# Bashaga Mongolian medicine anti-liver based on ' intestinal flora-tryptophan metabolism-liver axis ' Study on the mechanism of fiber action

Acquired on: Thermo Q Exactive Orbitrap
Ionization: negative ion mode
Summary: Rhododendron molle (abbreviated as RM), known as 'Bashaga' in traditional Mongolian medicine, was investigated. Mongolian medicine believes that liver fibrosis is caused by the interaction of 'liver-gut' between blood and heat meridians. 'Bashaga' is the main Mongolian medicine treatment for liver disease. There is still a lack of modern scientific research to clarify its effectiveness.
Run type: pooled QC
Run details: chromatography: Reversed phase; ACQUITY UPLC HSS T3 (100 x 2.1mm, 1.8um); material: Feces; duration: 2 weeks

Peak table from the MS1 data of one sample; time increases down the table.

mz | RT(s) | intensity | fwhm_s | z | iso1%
383.2416 | 347 | 1.4e5 | 13 | - | -
539.3044 | 347 | 1.4e5 | 13 | 1 | 35
465.2972 | 347 | 1.3e5 | 9 | - | -
293.2123 | 347 | 1.1e5 | 11 | - | -
205.8390 | 347 | 9.9e4 | 9 | - | -
225.9261 | 347 | 9.6e4 | 56 | - | -
207.8360 | 347 | 9.2e4 | 17 | - | -
415.1785 | 347 | 8.1e4 | 9 | - | -
583.1974 | 347 | 8.0e4 | 22 | - | -
476.0954 | 347 | 7.5e4 | 9 | - | -
505.3172 | 347 | 7.4e4 | 9 | - | -
534.1921 | 347 | 6.1e4 | 11 | - | -
158.9775 | 347 | 5.8e4 | 35 | - | -
478.0924 | 347 | 5.8e4 | 6 | - | -
404.1424 | 347 | 5.2e4 | 11 | - | -
193.0862 | 347 | 4.9e4 | 35 | - | -
325.1658 | 347 | 4.6e4 | 11 | - | -
289.7440 | 347 | 3.5e4 | 6 | - | -
425.2003 | 347 | 3.3e4 | 11 | - | -
158.8457 | 347 | 3.1e4 | 24 | - | -
116.0241 | 347 | 2.7e4 | 15 | - | -
495.3330 | 349 | 1.3e5 | 20 | 1 | 41
470.0119 | 349 | 9.2e4 | 9 | - | -
351.1844 | 349 | 7.9e4 | 9 | - | -
568.2502 | 349 | 7.4e4 | 15 | - | -
497.2946 | 349 | 6.0e4 | 11 | - | -
492.3419 | 349 | 3.4e4 | 26 | - | -
185.9254 | 349 | 2.8e4 | 39 | - | -
505.3537 | 351 | 1.4e5 | 13 | - | -
472.0090 | 351 | 9.5e4 | 9 | - | -
671.3487 | 351 | 7.5e4 | 9 | - | -
117.0544 | 351 | 3.4e4 | 118 | - | -
341.1603 | 351 | 2.9e4 | 9 | - | -
487.1738 | 353 | 2.4e5 | 9 | 1 | 21
491.2102 | 353 | 2.3e5 | 13 | 1 | 23
598.1918 | 353 | 2.2e5 | 9 | - | -
541.3153 | 353 | 1.5e5 | 11 | - | -
600.1880 | 353 | 1.2e5 | 11 | - | -
552.1268 | 353 | 9.5e4 | 11 | - | -
551.2603 | 353 | 8.7e4 | 20 | - | -
340.2031 | 353 | 8.5e4 | 63 | - | -
211.1333 | 353 | 8.0e4 | 26 | - | -
554.1239 | 353 | 7.4e4 | 7 | - | -
427.2619 | 353 | 5.0e4 | 11 | - | -
621.4002 | 353 | 5.0e4 | 9 | - | -
197.8165 | 353 | 4.1e4 | 43 | - | -
637.1404 | 353 | 3.5e4 | 11 | - | -
569.3135 | 353 | 3.0e4 | 22 | - | -
487.3431 | 355 | 4.1e5 | 11 | 1 | 26
492.2342 | 355 | 2.5e5 | 13 | - | -
524.1717 | 355 | 2.5e5 | 13 | 1 | 29
427.1793 | 355 | 2.0e5 | 9 | - | -
509.2242 | 355 | 1.9e5 | 11 | - | -
468.2731 | 355 | 1.7e5 | 9 | - | -
287.2227 | 355 | 1.6e5 | 9 | - | -
417.2284 | 355 | 1.2e5 | 13 | - | -
227.2002 | 355 | 6.0e4 | 7 | - | -
531.2990 | 355 | 5.2e4 | 11 | - | -
129.0181 | 355 | 3.7e4 | 22 | - | -
629.3305 | 358 | 8.9e4 | 20 | - | -
501.3224 | 358 | 6.2e4 | 11 | - | -
453.2854 | 358 | 3.3e4 | 11 | - | -
480.2236 | 358 | 2.9e4 | 9 | - | -
486.3308 | 360 | 1.4e5 | 9 | - | -
377.2697 | 360 | 1.2e5 | 9 | - | -
389.2003 | 360 | 9.6e4 | 9 | - | -
543.3360 | 360 | 4.4e4 | 9 | - | -
295.1915 | 360 | 3.5e4 | 26 | - | -
234.1577 | 360 | 3.3e4 | 98 | - | -
232.8583 | 360 | 2.4e4 | 22 | - | -
341.2332 | 360 | 2.4e4 | 13 | - | -
512.2991 | 362 | 1.5e5 | 9 | - | -
461.3274 | 362 | 1.2e5 | 33 | 1 | 25
499.3080 | 362 | 7.2e4 | 17 | - | -
521.3480 | 362 | 6.5e4 | 9 | - | -
471.3445 | 362 | 4.9e4 | 9 | - | -
368.2804 | 362 | 4.7e4 | 9 | - | -
570.3051 | 362 | 4.6e4 | 11 | - | -
248.9215 | 362 | 3.1e4 | 11 | - | -
170.8698 | 362 | 2.7e4 | 24 | - | -
513.3218 | 362 | 2.7e4 | 11 | - | -
436.2470 | 364 | 2.5e5 | 9 | - | -
507.3325 | 364 | 1.5e5 | 11 | 1 | 37
343.2853 | 364 | 8.5e4 | 15 | - | -
242.0279 | 364 | 8.3e4 | 11 | - | -
626.3329 | 364 | 6.1e4 | 6 | - | -
333.2070 | 364 | 4.3e4 | 30 | - | -
163.0027 | 364 | 3.1e4 | 19 | - | -
363.8760 | 364 | 2.6e4 | 11 | - | -
224.8264 | 366 | 4.1e5 | 89 | - | -
453.2318 | 366 | 3.6e5 | 11 | 1 | 30
265.2173 | 366 | 2.7e5 | 13 | 1 | 19
407.3278 | 366 | 2.3e5 | 9 | - | -
257.8190 | 366 | 1.8e5 | 65 | - | -
469.2959 | 366 | 1.4e5 | 11 | - | -
209.9484 | 366 | 1.2e5 | 52 | - | -
176.8360 | 366 | 1.2e5 | 35 | - | -
178.8331 | 366 | 1.2e5 | 52 | - | -
474.2626 | 366 | 9.8e4 | 9 | - | -
465.3219 | 366 | 6.5e4 | 17 | - | -
259.8161 | 366 | 6.3e4 | 39 | - | -
221.8419 | 366 | 6.1e4 | 28 | - | -
462.2686 | 366 | 5.8e4 | 22 | 1 | 40
659.3179 | 366 | 5.2e4 | 11 | - | -
379.2489 | 366 | 3.1e4 | 22 | - | -
490.3253 | 366 | 2.7e4 | 17 | - | -
533.3483 | 366 | 2.5e4 | 9 | - | -
596.3226 | 368 | 5.0e5 | 11 | 1 | 37
538.1876 | 368 | 1.2e5 | 9 | - | -
283.1915 | 368 | 1.0e5 | 11 | - | -
249.1131 | 368 | 7.0e4 | 9 | - | -
341.8358 | 368 | 7.0e4 | 13 | - | -
476.7759 | 368 | 6.0e4 | 28 | - | -
423.2753 | 368 | 5.4e4 | 26 | - | -
472.8333 | 368 | 4.6e4 | 41 | - | -
157.8619 | 368 | 3.8e4 | 52 | - | -
148.9417 | 368 | 3.4e4 | 26 | - | -
316.8145 | 368 | 3.3e4 | 15 | - | -
552.7238 | 368 | 3.3e4 | 35 | - | -
527.2679 | 368 | 2.8e4 | 15 | - | -
337.8765 | 368 | 2.8e4 | 39 | - | -
126.8798 | 368 | 2.7e4 | 11 | - | -
305.1758 | 371 | 4.7e5 | 11 | - | -
411.1477 | 371 | 6.7e4 | 13 | - | -
146.0236 | 371 | 6.3e4 | 122 | - | -
479.3744 | 371 | 4.6e4 | 30 | - | -
379.2107 | 371 | 4.4e4 | 11 | - | -
340.8548 | 371 | 3.9e4 | 17 | - | -
527.3040 | 371 | 3.5e4 | 13 | - | -
113.0231 | 371 | 2.6e4 | 39 | - | -
245.8945 | 373 | 4.5e5 | 67 | - | -
485.3272 | 373 | 4.1e5 | 9 | - | -
387.2541 | 373 | 2.9e5 | 9 | - | -
562.3150 | 373 | 2.1e5 | 9 | - | -
433.2595 | 373 | 2.1e5 | 9 | - | -
523.3098 | 373 | 2.0e5 | 11 | - | -
475.3435 | 373 | 9.7e4 | 15 | 1 | 37
537.3435 | 373 | 7.2e4 | 43 | - | -
191.1070 | 373 | 5.7e4 | 63 | - | -
281.1323 | 373 | 4.7e4 | 67 | - | -
197.9096 | 373 | 4.5e4 | 26 | - | -
241.7576 | 373 | 4.3e4 | 70 | - | -
465.3043 | 373 | 4.0e4 | 48 | - | -
127.8690 | 373 | 3.5e4 | 22 | - | -
148.9177 | 373 | 3.4e4 | 43 | - | -
339.2538 | 373 | 3.3e4 | 13 | - | -
541.3744 | 373 | 3.0e4 | 22 | - | -
218.8759 | 373 | 2.8e4 | 39 | - | -
337.2387 | 373 | 2.7e4 | 19 | - | -
474.0616 | 373 | 2.5e4 | 17 | - | -
538.2917 | 373 | 2.5e4 | 19 | - | -
445.2959 | 375 | 1.3e5 | 11 | - | -
459.3120 | 375 | 1.3e5 | 28 | 1 | 34
240.9018 | 375 | 1.2e5 | 87 | - | -
491.3380 | 375 | 7.9e4 | 56 | - | -
125.8720 | 375 | 5.8e4 | 41 | - | -
405.2313 | 375 | 5.2e4 | 15 | - | -
215.8680 | 375 | 4.9e4 | 39 | - | -
389.3101 | 375 | 4.7e4 | 9 | - | -
640.4505 | 375 | 4.5e4 | 22 | - | -
209.8331 | 375 | 3.3e4 | 26 | - | -
275.9059 | 375 | 2.7e4 | 26 | - | -
213.9160 | 377 | 4.6e5 | 80 | - | -
239.9033 | 377 | 2.7e5 | 82 | - | -
178.9150 | 377 | 1.5e5 | 43 | - | -
136.9087 | 377 | 1.2e5 | 117 | - | -
331.1914 | 377 | 1.2e5 | 11 | - | -
433.3322 | 377 | 1.1e5 | 9 | - | -
523.2922 | 377 | 8.1e4 | 9 | - | -
377.2097 | 377 | 8.1e4 | 11 | - | -
295.1549 | 377 | 7.7e4 | 9 | - | -
191.9278 | 377 | 4.7e4 | 54 | - | -
248.9216 | 377 | 3.6e4 | 30 | - | -
179.9354 | 377 | 3.4e4 | 30 | - | -
315.8251 | 377 | 2.8e4 | 41 | - | -
145.9225 | 377 | 2.8e4 | 35 | - | -
226.8009 | 377 | 2.6e4 | 13 | - | -
438.1031 | 377 | 2.6e4 | 15 | - | -
124.8900 | 379 | 3.4e5 | 89 | - | -
103.9189 | 379 | 3.2e5 | 89 | - | -
455.3166 | 379 | 3.1e5 | 9 | - | -
621.4003 | 379 | 1.9e5 | 11 | - | -
447.3117 | 379 | 1.8e5 | 20 | 1 | 22
193.9100 | 379 | 1.7e5 | 80 | - | -
509.2883 | 379 | 1.7e5 | 24 | 1 | 24
413.1633 | 379 | 1.5e5 | 9 | - | -
408.2519 | 379 | 1.3e5 | 11 | 1 | 24
468.2364 | 379 | 1.1e5 | 11 | - | -
215.1647 | 379 | 1.1e5 | 11 | - | -
503.3378 | 379 | 8.9e4 | 11 | - | -
120.8976 | 379 | 7.9e4 | 43 | - | -
381.2261 | 379 | 6.1e4 | 17 | - | -
476.0763 | 379 | 4.4e4 | 6 | - | -
188.9120 | 379 | 4.1e4 | 11 | - | -
211.9207 | 379 | 4.0e4 | 35 | - | -
125.8978 | 379 | 3.4e4 | 33 | - | -
469.3161 | 379 | 2.8e4 | 26 | - | -
451.3059 | 379 | 2.8e4 | 24 | - | -
441.7733 | 379 | 2.4e4 | 26 | - | -
484.3028 | 381 | 1.4e5 | 11 | - | -
